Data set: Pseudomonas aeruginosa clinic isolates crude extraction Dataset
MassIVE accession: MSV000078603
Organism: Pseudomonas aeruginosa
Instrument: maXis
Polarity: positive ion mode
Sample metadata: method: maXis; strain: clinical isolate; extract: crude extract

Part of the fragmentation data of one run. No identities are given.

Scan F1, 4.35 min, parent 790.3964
"116.066","15"
"165.079","13"
"211.083","11"
"211.148","11"
"213.119","21"
"229.149","34"
"230.110","14"
"231.113","16"
"241.151","11"
"261.117","16"
"267.069","11"
"326.196","14"
"357.209","15"
"358.262","11"
"383.219","72"
"385.249","12"
"421.023","14"
"430.174","13"
"518.720","11"
"530.283","21"
"584.705","12"
"608.255","12"
"660.199","11"
"716.133","11"
"743.569","11"
"755.998","12"
"788.425","23"
"790.395","100"

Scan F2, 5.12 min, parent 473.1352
"78.035","2"
"116.071","3"
"147.054","2"
"152.070","2"
"181.020","2"
"205.019","6"
"215.103","3"
"244.165","4"
"264.145","2"
"266.971","5"
"285.888","2"
"289.180","2"
"309.120","3"
"370.866","2"
"371.004","2"
"372.001","3"
"391.997","2"
"397.926","2"
"409.165","43"
"410.165","9"
"411.170","3"
"416.667","3"
"417.074","32"
"418.078","3"
"429.281","3"
"454.993","3"
"455.134","3"
"473.135","100"

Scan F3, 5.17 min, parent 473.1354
"80.059","10"
"87.043","8"
"103.076","10"
"149.055","13"
"199.060","10"
"205.016","9"
"211.082","9"
"212.085","9"
"229.150","14"
"230.920","14"
"244.166","16"
"269.911","9"
"286.174","9"
"309.116","11"
"311.135","9"
"314.265","9"
"369.186","9"
"391.332","11"
"404.840","10"
"409.165","74"
"410.171","46"
"417.073","29"
"418.087","9"
"421.480","9"
"428.467","10"
"428.828","9"
"430.058","9"
"473.136","100"

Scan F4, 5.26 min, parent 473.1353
"183.038","1"
"205.020","2"
"206.029","2"
"220.108","1"
"235.092","1"
"260.152","1"
"274.127","1"
"276.080","1"
"287.937","1"
"303.059","1"
"321.143","2"
"345.661","1"
"362.366","1"
"362.794","1"
"366.124","1"
"369.174","2"
"380.160","1"
"384.156","1"
"386.835","1"
"401.681","2"
"409.165","100"
"409.967","2"
"410.167","18"
"411.171","5"
"417.066","3"
"427.177","2"
"468.848","1"
"473.136","96"

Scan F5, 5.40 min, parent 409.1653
"48.947","8"
"142.087","9"
"169.908","7"
"190.790","7"
"190.920","7"
"193.086","9"
"193.946","7"
"198.073","9"
"226.110","8"
"227.134","8"
"240.925","8"
"253.066","10"
"316.837","11"
"318.869","8"
"321.199","21"
"322.201","19"
"332.857","11"
"339.210","69"
"340.214","20"
"342.230","7"
"350.864","11"
"352.861","8"
"357.223","28"
"358.221","9"
"360.426","7"
"368.209","8"
"370.874","12"
"409.165","100"

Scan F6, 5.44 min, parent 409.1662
"105.067","4"
"151.041","4"
"159.952","4"
"195.031","4"
"227.947","5"
"260.011","8"
"260.157","4"
"271.023","4"
"274.135","6"
"282.141","4"
"285.082","4"
"291.888","5"
"292.896","6"
"312.860","7"
"314.851","7"
"321.204","22"
"322.206","8"
"337.084","4"
"339.214","18"
"340.213","8"
"341.219","5"
"343.015","4"
"352.863","5"
"358.222","5"
"360.872","4"
"361.957","4"
"370.871","5"
"409.166","100"

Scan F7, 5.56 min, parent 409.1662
"117.074","4"
"176.068","3"
"187.066","5"
"195.064","3"
"200.001","4"
"219.174","3"
"249.054","3"
"256.883","3"
"257.199","6"
"257.790","4"
"263.247","4"
"290.976","4"
"302.190","4"
"321.203","14"
"322.205","5"
"325.047","3"
"331.835","4"
"334.853","9"
"334.954","3"
"339.211","23"
"352.867","3"
"357.217","5"
"368.869","4"
"379.117","3"
"393.124","4"
"395.288","5"
"395.680","4"
"409.165","100"

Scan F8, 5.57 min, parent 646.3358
"135.845","3"
"147.064","3"
"165.992","3"
"232.089","4"
"256.791","3"
"258.144","17"
"259.148","5"
"260.158","100"
"261.162","26"
"262.161","4"
"268.140","3"
"303.038","3"
"332.132","6"
"339.220","3"
"340.224","3"
"361.386","3"
"362.893","3"
"371.434","3"
"409.160","5"
"409.226","3"
"425.126","3"
"437.181","6"
"449.159","4"
"517.244","3"
"522.505","3"
"549.127","3"
"573.114","3"
"625.560","3"

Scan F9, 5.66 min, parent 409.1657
"107.081","3"
"140.998","3"
"224.900","3"
"234.888","5"
"248.928","3"
"256.877","9"
"257.046","3"
"274.888","3"
"275.069","3"
"292.902","5"
"300.064","3"
"316.842","5"
"321.202","15"
"327.757","3"
"334.856","5"
"339.212","18"
"341.219","3"
"343.103","3"
"350.268","5"
"350.873","4"
"352.861","4"
"354.871","3"
"357.222","6"
"359.068","3"
"370.872","7"
"388.886","4"
"392.935","4"
"409.165","100"

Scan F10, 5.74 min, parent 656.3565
"107.963","7"
"110.853","7"
"197.070","7"
"237.897","8"
"240.077","8"
"244.119","12"
"244.156","8"
"265.278","8"
"270.178","100"
"271.181","18"
"272.193","69"
"273.195","16"
"274.170","8"
"339.194","8"
"372.857","7"
"373.180","7"
"381.246","12"
"384.254","7"
"389.096","7"
"392.418","8"
"409.174","7"
"411.813","8"
"442.831","7"
"444.494","7"
"490.079","9"
"496.804","7"
"516.719","8"
"554.623","8"

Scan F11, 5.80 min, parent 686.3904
"98.972","2"
"108.895","2"
"149.816","2"
"163.191","2"
"197.050","2"
"217.091","2"
"221.888","2"
"270.178","37"
"271.182","14"
"272.194","100"
"273.197","16"
"273.334","2"
"274.201","3"
"283.325","2"
"294.177","2"
"382.103","2"
"384.191","2"
"418.879","2"
"419.816","2"
"437.181","3"
"458.790","3"
"474.312","2"
"492.142","2"
"515.264","2"
"516.764","2"
"537.081","2"
"557.273","2"
"580.087","2"

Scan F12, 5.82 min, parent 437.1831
"68.929","13"
"170.093","13"
"193.003","15"
"221.965","15"
"225.888","20"
"233.132","15"
"238.247","14"
"246.758","15"
"254.105","14"
"258.186","17"
"272.194","21"
"295.266","15"
"302.164","35"
"302.867","23"
"303.166","18"
"318.173","14"
"320.840","16"
"321.196","15"
"352.801","17"
"356.100","21"
"372.861","15"
"378.873","17"
"386.894","17"
"389.174","15"
"392.371","14"
"406.054","14"
"421.186","14"
"437.183","100"
